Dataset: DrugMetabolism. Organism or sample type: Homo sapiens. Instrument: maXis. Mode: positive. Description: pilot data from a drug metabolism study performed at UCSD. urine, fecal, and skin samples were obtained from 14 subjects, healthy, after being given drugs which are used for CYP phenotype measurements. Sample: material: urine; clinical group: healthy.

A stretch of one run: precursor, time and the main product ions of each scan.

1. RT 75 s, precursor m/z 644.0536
strong (>30%): 261.010 315.122 366.949 390.757 475.135 481.788 483.163 483.783 489.778 528.471 537.688 540.960 587.896 640.995

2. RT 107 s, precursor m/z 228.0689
strong (>30%): 228.068
medium (5-30%): 150.031 150.051 182.071 186.958 198.073 198.962 217.931
weak (<5%): 155.000 181.068 191.919 198.912

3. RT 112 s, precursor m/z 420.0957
strong (>30%): 181.072 244.064 420.095
medium (5-30%): 245.065 246.052 292.997 300.837 304.895 319.954 332.910 357.106 361.012 403.092
weak (<5%): 233.082

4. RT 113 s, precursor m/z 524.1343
strong (>30%): 214.051 524.136
medium (5-30%): 121.084 152.066 167.089 184.095 215.053 216.046 309.093 311.093 313.085 483.170
weak (<5%): 460.895 519.427

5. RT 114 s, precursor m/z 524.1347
strong (>30%): 167.090 214.050
medium (5-30%): 135.052 152.064 169.097 184.072 184.095 196.040 215.053 282.088 286.936 311.086 312.106 524.134

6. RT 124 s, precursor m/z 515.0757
strong (>30%): 282.122 283.133 435.114
medium (5-30%): 264.113 269.112 315.100 316.102 363.091 394.054 395.055 436.116 437.134 452.849 493.730

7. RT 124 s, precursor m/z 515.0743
strong (>30%): 282.125 435.112 436.118
medium (5-30%): 149.079 254.127 283.131 292.885 314.096 315.102 348.060 349.899 394.056 437.087 439.141

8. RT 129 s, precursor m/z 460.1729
strong (>30%): 284.139 460.171
medium (5-30%): 285.138 286.143
weak (<5%): 217.152 239.288 254.196 271.205 277.078 283.943 286.784 291.938 296.861 419.052

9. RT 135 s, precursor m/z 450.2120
strong (>30%): 450.212
medium (5-30%): 274.178
weak (<5%): 174.053 184.085 199.107 201.121 215.104 216.940 217.122 226.955 257.173 275.186 307.990 324.975

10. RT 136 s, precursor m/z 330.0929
strong (>30%): 149.055 330.092
medium (5-30%): 147.113 164.050 243.025 281.000
weak (<5%): 154.027 227.115 255.143 280.060 282.880 286.940

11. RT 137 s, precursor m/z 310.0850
strong (>30%): 181.040
medium (5-30%): 130.046 182.043 199.021 280.996 310.088
weak (<5%): 101.046 131.048 166.018 182.018 183.030 201.042 262.982 304.017

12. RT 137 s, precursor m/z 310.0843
strong (>30%): 181.040
medium (5-30%): 130.046 182.044 183.035 281.001 299.008 310.086
weak (<5%): 88.034 131.052 138.022 182.014 226.968 246.014 304.015

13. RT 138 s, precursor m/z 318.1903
strong (>30%): 318.194
medium (5-30%): 83.081 106.033 139.071 157.082 182.061 212.750 254.101 259.108 316.111
weak (<5%): 149.050 213.983 316.073 316.139

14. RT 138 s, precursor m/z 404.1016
strong (>30%): 228.065 404.101
medium (5-30%): 198.073 206.109 227.122 243.060 284.962 295.965 340.920
weak (<5%): 196.039 204.029 302.839 305.016 318.886

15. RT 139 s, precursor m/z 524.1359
strong (>30%): 348.098 522.156 524.138
medium (5-30%): 150.082 165.066 182.063 285.134 346.119 347.121 348.055 349.102 386.779
weak (<5%): 284.135 469.545

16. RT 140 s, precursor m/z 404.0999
strong (>30%): 228.067 404.099
medium (5-30%): 198.073
weak (<5%): 111.081 122.054 135.076 150.056 181.067 229.065 230.060 325.092 360.948 361.037 402.092

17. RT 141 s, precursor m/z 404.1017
strong (>30%): 228.068 404.102
weak (<5%): 83.011 150.032 181.121 193.112 280.925 309.874 321.930 324.075 326.058 336.819 344.061 402.096

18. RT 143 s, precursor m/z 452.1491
strong (>30%): 285.141 300.166 452.152
medium (5-30%): 152.087 165.093 299.153 301.168 331.128
weak (<5%): 271.162 284.131 286.148 300.110 302.149 349.002

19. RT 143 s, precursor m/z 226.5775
strong (>30%): 150.087 152.989 166.066 182.043
medium (5-30%): 76.017 120.010 120.077 122.023 124.030 151.082 152.085 154.002 181.039 183.043

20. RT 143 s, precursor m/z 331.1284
strong (>30%): 149.055 151.097 198.057 314.094 331.132
medium (5-30%): 135.077 168.108 180.033 181.039 254.121 283.134 295.142 303.021 329.169

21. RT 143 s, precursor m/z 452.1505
strong (>30%): 285.141 300.165 452.150
medium (5-30%): 88.029 152.087 286.151 299.161 301.168 331.148 333.155 354.102
weak (<5%): 198.051 283.153 285.113

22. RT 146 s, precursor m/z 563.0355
strong (>30%): 293.012
medium (5-30%): 208.130 294.016 295.010 306.036 344.998 367.216 404.443 457.939 461.166 489.055 502.065 510.990 538.996

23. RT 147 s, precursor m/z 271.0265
strong (>30%): 156.009 271.030
medium (5-30%): 108.039 157.011
weak (<5%): 116.025 158.005 177.970

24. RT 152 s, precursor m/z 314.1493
strong (>30%): 149.057 314.153
medium (5-30%): 150.064 182.061 194.995 214.960 215.019 220.027 246.938 295.982 299.128 312.087
weak (<5%): 138.092 209.033

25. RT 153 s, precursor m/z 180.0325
strong (>30%): 150.053 180.032
medium (5-30%): 107.066 122.053 123.035 137.048 139.061 163.060 165.008 168.064 174.950
weak (<5%): 134.936 137.016 166.041

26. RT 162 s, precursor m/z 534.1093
strong (>30%): 340.066 534.109
medium (5-30%): 162.997 215.034 273.065 299.117 312.066 323.061 340.021 341.044 359.080 360.074 439.878 490.036

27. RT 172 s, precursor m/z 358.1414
strong (>30%): 358.141
medium (5-30%): 121.077 129.069 147.120 217.012 218.995 284.137 285.136 287.148 297.113 299.149 300.162 310.096 356.270

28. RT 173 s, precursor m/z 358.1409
strong (>30%): 285.143 358.137
medium (5-30%): 152.088 163.072 181.124 216.123 227.140 249.009 296.888 299.147 300.165 301.165 307.308 355.295

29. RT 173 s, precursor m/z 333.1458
strong (>30%): 182.061 333.145
medium (5-30%): 150.089 151.098 152.089 300.168 331.126
weak (<5%): 120.074 149.057 168.095 183.066 191.125 299.158 301.116

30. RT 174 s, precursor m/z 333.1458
strong (>30%): 182.061 333.145
medium (5-30%): 150.089 151.096 152.087 300.164 331.131
weak (<5%): 120.076 149.052 168.100 183.063 284.128 298.152 299.157

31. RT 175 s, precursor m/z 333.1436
strong (>30%): 331.130 333.143
medium (5-30%): 149.056 150.087 152.086 182.060
weak (<5%): 120.077 137.065 151.092 183.063 273.113 299.158 300.158 331.205

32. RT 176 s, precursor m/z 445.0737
strong (>30%): 182.061 365.119
medium (5-30%): 151.093 183.061 184.068 257.144 270.158 284.122 285.140 300.167 361.935 366.132 367.111 384.084

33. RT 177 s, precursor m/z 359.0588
strong (>30%): 359.061
medium (5-30%): 105.032 163.076 164.932 231.176 253.114 258.042 273.054 274.061 285.150 297.063 298.159 315.072 326.109

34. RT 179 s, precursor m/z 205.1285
strong (>30%): 205.130
medium (5-30%): 178.116 190.122 196.128
weak (<5%): 133.063 144.993 159.976 164.005 179.980 195.974

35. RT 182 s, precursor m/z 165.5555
strong (>30%): 84.950 101.065 112.031 125.056 125.980 126.063 140.971 142.047 147.073 148.070 152.049 155.048 156.047 157.045

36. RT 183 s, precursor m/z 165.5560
strong (>30%): 84.954 100.057 111.998 112.034 125.052 126.063 133.049 148.068 154.055 155.054 162.009
medium (5-30%): 143.014 155.934 163.017

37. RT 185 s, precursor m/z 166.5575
strong (>30%): 84.953 104.022 121.094 123.114 125.054 125.993 143.992 149.022

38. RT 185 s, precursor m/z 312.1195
strong (>30%): 312.120
medium (5-30%): 85.023 310.201
weak (<5%): 109.104 125.058 149.052 165.086 181.084 212.999 230.062 251.133 259.128 275.166 277.146

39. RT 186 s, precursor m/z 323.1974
strong (>30%): 323.193
medium (5-30%): 75.095 159.077 159.096 214.127 227.142 261.149 287.223
weak (<5%): 95.046 147.005 193.060 213.122 289.932 321.146

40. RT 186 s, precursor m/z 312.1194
strong (>30%): 310.201 312.118
medium (5-30%): 85.022 121.096 251.123 252.127
weak (<5%): 122.099 144.096 149.056 149.095 167.099 231.067 268.108 277.146

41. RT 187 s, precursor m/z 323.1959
strong (>30%): 323.197
medium (5-30%): 95.039 159.076 171.061 171.078 202.978 213.128 215.140 227.129 255.092 265.114 281.076 287.217 310.017

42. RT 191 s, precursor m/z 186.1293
strong (>30%): 145.100 163.112
medium (5-30%): 76.998 88.923 89.034 128.945 144.986 163.940 164.052 174.972 181.121 181.946
weak (<5%): 165.978

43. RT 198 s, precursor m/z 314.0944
strong (>30%): 149.055 314.095
medium (5-30%): 213.003 256.120 281.096
weak (<5%): 105.026 150.060 192.919 215.006 255.022 255.156 266.096 282.118 312.219

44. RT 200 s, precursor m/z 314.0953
strong (>30%): 314.095
medium (5-30%): 149.055 255.159 281.118
weak (<5%): 85.023 86.027 136.072 150.059 153.124 171.128 255.112 266.094 280.107 282.120

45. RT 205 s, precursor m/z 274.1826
strong (>30%): 145.021 194.031 213.028 215.144 229.105 229.132 250.005 257.155
medium (5-30%): 121.063 161.131 178.971 243.083 255.203 259.154

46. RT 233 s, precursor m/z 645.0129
strong (>30%): 130.963 276.896 312.782 458.844 542.278 542.992 550.452 556.917 582.945 583.922 589.076 589.142 620.020 645.022

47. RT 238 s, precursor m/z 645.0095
strong (>30%): 274.905 320.073 484.269 510.254 554.955 609.093 645.016
medium (5-30%): 174.986 267.095 308.932 337.104 375.042 502.939 518.903

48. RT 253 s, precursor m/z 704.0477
strong (>30%): 644.011
medium (5-30%): 184.073 264.927 320.839 358.987 381.457 494.768 569.037 580.780 588.112 644.900 645.015 653.051 660.981

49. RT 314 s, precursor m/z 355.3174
strong (>30%): 313.292 331.306
medium (5-30%): 75.019 79.005 95.009 115.071 117.050 117.082 264.265 295.281 313.254 332.304 333.298 353.161

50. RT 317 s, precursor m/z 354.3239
strong (>30%): 331.300 354.320
medium (5-30%): 77.003 85.095 101.038 112.911 113.075 117.071 151.097 313.292 332.306 349.310 352.124 352.238

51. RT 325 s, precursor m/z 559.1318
strong (>30%): 559.130
weak (<5%): 224.062 225.052 299.080 305.014 356.062 357.065 358.075 371.103 372.081 373.096 374.084 375.076 519.023

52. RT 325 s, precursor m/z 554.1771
strong (>30%): 223.062 225.042 297.081 299.055 355.069 371.099 372.103
medium (5-30%): 224.058 281.050 285.011 356.075 357.079 373.094 550.626

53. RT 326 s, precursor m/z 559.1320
strong (>30%): 559.133
medium (5-30%): 373.102
weak (<5%): 207.029 213.080 225.057 226.040 283.047 285.023 337.104 357.067 371.105 372.108 374.088 431.073

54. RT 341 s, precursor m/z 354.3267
strong (>30%): 331.302 354.322
medium (5-30%): 77.000 99.064 102.040 103.052 148.079 180.874 295.286 313.293 315.298 332.305 333.304 334.200

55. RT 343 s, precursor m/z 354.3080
strong (>30%): 313.287 331.303 332.301
medium (5-30%): 76.999 81.065 83.065 99.059 131.084 147.085 155.120 221.227 285.270 295.282 333.312

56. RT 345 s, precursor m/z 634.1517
strong (>30%): 634.153
medium (5-30%): 223.064 225.062 226.064 301.058 310.848 356.069 357.061 358.069 371.108 373.095 375.083 446.113 545.646

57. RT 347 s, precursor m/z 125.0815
strong (>30%): 115.959 125.080

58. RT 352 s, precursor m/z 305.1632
strong (>30%): 262.878 280.901
medium (5-30%): 125.078 204.858 232.874 234.883 245.886 246.892 254.897 264.888 269.904 282.916 298.904 303.120

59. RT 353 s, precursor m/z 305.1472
strong (>30%): 115.070 225.140 234.898 250.889 252.903 262.885 264.920 282.898 287.118 288.903 298.911

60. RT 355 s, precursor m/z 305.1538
strong (>30%): 305.158
medium (5-30%): 218.901 234.898 235.909 238.898 252.903 254.897 255.895 262.883 271.908 280.897 282.893 298.906 303.136

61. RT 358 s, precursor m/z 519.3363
strong (>30%): 347.179 403.243 459.303
medium (5-30%): 186.932 223.142 280.099 291.121 337.104 365.187 403.192 404.239 436.802 460.307 481.290

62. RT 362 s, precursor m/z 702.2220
strong (>30%): 223.063 297.082 355.070 357.065 371.101 445.124
medium (5-30%): 299.063 341.025 356.074 372.103 373.084 429.095 430.087 446.123

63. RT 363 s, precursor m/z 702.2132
strong (>30%): 223.064 297.081 355.067 356.072 371.101 372.100 429.088 445.119 446.121
medium (5-30%): 224.063 299.063 359.029 373.097 430.086

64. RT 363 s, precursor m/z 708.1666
strong (>30%): 708.171
medium (5-30%): 224.075 299.058 301.055 355.077 357.078 358.068 371.105 372.101 373.100 374.094 431.080 432.089 448.113

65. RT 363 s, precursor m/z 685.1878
strong (>30%): 167.051 223.063 225.040 297.077 355.070 356.069 359.032 371.099 429.094 445.130
medium (5-30%): 299.062 372.094 373.099 447.121

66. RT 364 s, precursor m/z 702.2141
strong (>30%): 223.061 355.069 371.099 372.098 429.090 445.122
medium (5-30%): 281.050 297.080 299.058 356.072 373.100 430.086 431.088 446.120

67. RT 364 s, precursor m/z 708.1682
strong (>30%): 708.169
medium (5-30%): 223.064 226.062 281.047 299.059 357.066 359.065 373.097 374.102 447.131
weak (<5%): 283.051 358.073 449.111 523.161

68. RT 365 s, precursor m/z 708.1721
strong (>30%): 708.170
medium (5-30%): 151.036 184.062 223.060 225.066 227.066 287.046 288.005 299.083 356.074 360.023 373.109 381.152 518.899

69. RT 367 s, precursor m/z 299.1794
strong (>30%): 299.182
medium (5-30%): 109.096 209.992 218.863 219.873 229.857 239.122 252.971 253.911 256.263 272.136 283.138

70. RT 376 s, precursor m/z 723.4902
strong (>30%): 663.453
medium (5-30%): 144.954 235.094 283.045 429.116 495.261 551.327 552.334 566.539 600.680 607.385 664.457 665.457 685.444

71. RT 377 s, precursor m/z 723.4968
strong (>30%): 663.455 664.460
medium (5-30%): 294.990 337.103 383.147 439.206 495.265 551.338 552.332 607.399 607.454 608.391 665.464 685.435

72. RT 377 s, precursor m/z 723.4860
strong (>30%): 607.391 663.454 664.459
medium (5-30%): 439.202 495.266 496.275 551.323 552.331 608.389 665.462 685.438 686.442
weak (<5%): 252.045 383.138

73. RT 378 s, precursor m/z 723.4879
strong (>30%): 551.327 607.391 663.454 664.458
medium (5-30%): 439.200 495.268 552.331 608.394 665.466 685.432 686.437
weak (<5%): 251.048 496.263 685.366

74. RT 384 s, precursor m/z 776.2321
strong (>30%): 299.060 355.070 371.101 445.121
medium (5-30%): 223.061 224.061 297.082 356.070 359.029 372.103 373.091 429.088 446.125 504.107

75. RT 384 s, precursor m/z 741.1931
strong (>30%): 281.053 299.062 300.062 355.067 359.025 429.086 503.104 504.111
medium (5-30%): 149.039 239.093 282.053 356.073 415.035 430.094

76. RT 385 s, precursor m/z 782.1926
strong (>30%): 355.066 356.067 357.066 371.104 373.094 782.190
medium (5-30%): 225.058 299.058 337.107 360.029 372.097 374.096 429.084 447.118

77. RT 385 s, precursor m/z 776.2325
strong (>30%): 355.071 371.102 372.102 445.121
medium (5-30%): 223.061 285.009 297.082 299.060 356.073 373.095 429.085 446.123 447.122 503.103

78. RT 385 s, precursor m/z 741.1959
strong (>30%): 239.093 299.060 300.056 355.074 503.107
medium (5-30%): 149.039 221.080 281.047 301.060 359.033 415.034 429.083 431.085 504.109

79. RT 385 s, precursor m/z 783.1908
strong (>30%): 781.189 783.184
medium (5-30%): 225.044 299.059 355.069 357.063 360.025 371.098 372.104 373.107 375.099 431.082 446.118 447.126

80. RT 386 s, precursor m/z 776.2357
strong (>30%): 223.062 299.062 355.072 371.102 372.102 373.097 445.122
medium (5-30%): 297.083 298.084 356.072 357.069 359.029 429.087 446.117

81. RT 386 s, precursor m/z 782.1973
strong (>30%): 223.059 356.071 371.106 372.100 373.096 431.083
medium (5-30%): 166.061 299.059 301.070 355.112 357.068 358.075 445.129 449.126

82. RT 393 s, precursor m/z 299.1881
strong (>30%): 75.038 89.056 133.081 160.980 177.107 232.996 239.087 239.152 257.941 279.232 283.176 284.170

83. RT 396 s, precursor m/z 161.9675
strong (>30%): 117.955 143.949
medium (5-30%): 118.952 119.850 119.955 132.965 135.964 142.952 148.958 150.956

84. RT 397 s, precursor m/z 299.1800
strong (>30%): 299.179
medium (5-30%): 133.971 138.093 187.076 233.900 239.124 239.153 254.998 283.175 285.139
weak (<5%): 257.057

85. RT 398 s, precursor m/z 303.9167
strong (>30%): 234.893 250.888 252.908 262.886 264.887 280.894 281.894 282.899
medium (5-30%): 208.179 216.888 244.887 245.878 251.874 254.895

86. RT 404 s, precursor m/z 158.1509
strong (>30%): 115.959 158.150
medium (5-30%): 76.927 132.986 133.973 135.969 148.968 152.987
weak (<5%): 92.929 116.963 117.929 117.958

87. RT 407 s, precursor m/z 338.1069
strong (>30%): 338.111
medium (5-30%): 115.105 115.123 122.099 126.082 148.066 153.062 202.070 205.107 251.039 252.027 275.978 293.989 302.107

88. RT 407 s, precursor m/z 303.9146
strong (>30%): 234.893 252.904 262.891 280.901 298.912
medium (5-30%): 191.874 229.860 236.909 238.848 238.912 250.889 264.880 270.912 281.898

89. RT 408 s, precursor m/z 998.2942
strong (>30%): 355.070 371.099
medium (5-30%): 281.049 285.003 297.083 299.065 356.072 372.099 373.106 429.086 430.088 431.086 445.125 503.112

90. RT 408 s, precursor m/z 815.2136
strong (>30%): 239.092 299.059 355.065
medium (5-30%): 147.065 149.041 221.080 281.049 356.074 357.066 359.032 429.080 503.108 577.139 578.121

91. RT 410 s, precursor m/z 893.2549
strong (>30%): 281.050 355.071 356.069 357.068 359.032 371.097 372.099 429.090 445.121 446.116
medium (5-30%): 239.091 266.997 299.060 503.111
